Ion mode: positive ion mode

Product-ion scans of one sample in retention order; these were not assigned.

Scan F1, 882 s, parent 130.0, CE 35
(83.9,100)

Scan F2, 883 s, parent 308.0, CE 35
(175.1,9)
(202.1,28)
(208.1,6)
(209.0,10)
(238.1,3)
(244.0,88)
(245.0,14)
(266.0,54)
(280.0,100)
(290.1,5)
(291.2,4)

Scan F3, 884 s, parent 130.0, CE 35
(84.0,100)

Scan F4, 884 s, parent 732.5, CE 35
(353.1,3)
(503.3,3)
(547.3,100)
(715.1,11)

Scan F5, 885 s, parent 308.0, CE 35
(175.1,10)
(202.1,29)
(208.1,8)
(209.1,10)
(238.0,4)
(244.0,91)
(245.2,11)
(266.0,55)
(280.0,100)
(290.2,6)
(291.3,5)

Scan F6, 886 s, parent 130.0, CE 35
(84.0,100)

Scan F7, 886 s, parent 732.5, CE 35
(309.2,3)
(353.1,3)
(459.3,4)
(503.3,4)
(547.2,100)
(715.0,12)

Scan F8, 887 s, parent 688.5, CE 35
(309.1,4)
(415.3,4)
(459.3,4)
(503.3,100)
(671.1,13)

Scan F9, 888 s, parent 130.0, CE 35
(84.0,100)

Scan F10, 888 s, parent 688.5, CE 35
(309.1,3)
(415.2,3)
(459.3,4)
(503.2,100)
(671.2,13)

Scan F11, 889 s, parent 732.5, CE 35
(309.2,3)
(353.1,4)
(459.4,3)
(503.3,5)
(547.2,100)
(715.2,15)

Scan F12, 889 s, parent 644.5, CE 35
(371.3,3)
(415.2,3)
(459.2,100)
(627.1,14)

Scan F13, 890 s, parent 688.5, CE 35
(415.3,3)
(459.3,3)
(503.2,100)
(671.1,13)

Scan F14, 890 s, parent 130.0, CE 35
(84.0,100)

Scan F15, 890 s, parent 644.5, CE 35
(371.3,3)
(415.2,4)
(459.2,100)
(627.1,12)

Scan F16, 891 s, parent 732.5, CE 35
(309.1,4)
(459.2,3)
(503.3,5)
(547.2,100)
(715.0,18)

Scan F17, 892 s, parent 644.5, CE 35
(371.4,3)
(415.2,3)
(459.2,100)
(627.0,16)

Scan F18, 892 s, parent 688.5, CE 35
(397.2,3)
(415.3,3)
(459.4,4)
(503.2,100)
(671.1,19)

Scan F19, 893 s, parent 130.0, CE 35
(84.0,100)

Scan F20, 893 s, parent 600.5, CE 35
(415.1,100)
(583.0,18)

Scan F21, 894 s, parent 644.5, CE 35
(415.3,3)
(459.2,100)
(627.1,18)

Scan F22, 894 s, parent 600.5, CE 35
(415.2,100)
(583.1,18)

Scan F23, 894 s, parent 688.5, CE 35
(309.1,3)
(415.2,5)
(459.3,4)
(502.7,9)
(503.3,100)
(671.2,17)

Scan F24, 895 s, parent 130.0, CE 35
(84.0,100)

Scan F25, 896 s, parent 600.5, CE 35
(415.2,100)
(583.1,19)

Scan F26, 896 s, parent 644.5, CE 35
(371.2,3)
(459.2,100)
(627.2,19)

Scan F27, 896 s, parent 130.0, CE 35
(83.9,100)

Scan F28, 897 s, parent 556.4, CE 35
(371.2,100)
(539.1,28)

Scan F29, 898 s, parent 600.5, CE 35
(415.2,100)
(583.0,21)

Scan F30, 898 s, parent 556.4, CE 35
(371.2,100)
(539.2,24)

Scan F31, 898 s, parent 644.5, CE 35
(265.2,3)
(371.3,3)
(415.3,3)
(459.2,100)
(627.1,18)

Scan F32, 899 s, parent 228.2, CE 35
(69.0,6)
(70.9,9)
(74.1,16)
(81.0,6)
(83.0,5)
(85.1,5)
(86.0,4)
(88.1,94)
(95.0,5)
(97.0,7)
(100.1,7)
(102.0,100)
(107.1,3)
(109.1,4)
(111.1,4)
(116.1,41)
(130.2,18)
(135.1,4)
(144.2,11)
(158.2,13)
(172.2,9)
(175.2,5)
(182.1,3)
(186.2,6)
(193.1,13)
(200.3,4)
(210.2,9)
(211.2,11)
(228.3,8)

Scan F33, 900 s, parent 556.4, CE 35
(371.2,100)
(539.1,27)

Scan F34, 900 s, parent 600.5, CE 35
(415.2,100)
(583.0,22)

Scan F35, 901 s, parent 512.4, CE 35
(327.2,100)
(495.1,44)

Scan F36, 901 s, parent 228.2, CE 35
(69.1,4)
(71.0,10)
(74.1,13)
(81.1,4)
(83.0,7)
(85.1,5)
(86.1,5)
(88.0,100)
(95.1,6)
(97.1,6)
(100.1,9)
(102.1,99)
(109.1,3)
(111.0,5)
(114.0,3)
(116.1,45)
(130.1,19)
(135.2,4)
(144.1,15)
(158.2,14)
(172.2,8)
(175.1,6)
(186.3,7)
(193.1,12)
(210.2,9)
(211.2,12)
(228.3,9)

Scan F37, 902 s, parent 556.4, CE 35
(371.2,100)
(539.1,31)

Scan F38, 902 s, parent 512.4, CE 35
(327.2,100)
(495.0,47)

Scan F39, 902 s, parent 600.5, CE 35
(415.2,100)
(583.1,27)

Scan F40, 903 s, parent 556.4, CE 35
(371.2,100)
(539.1,34)
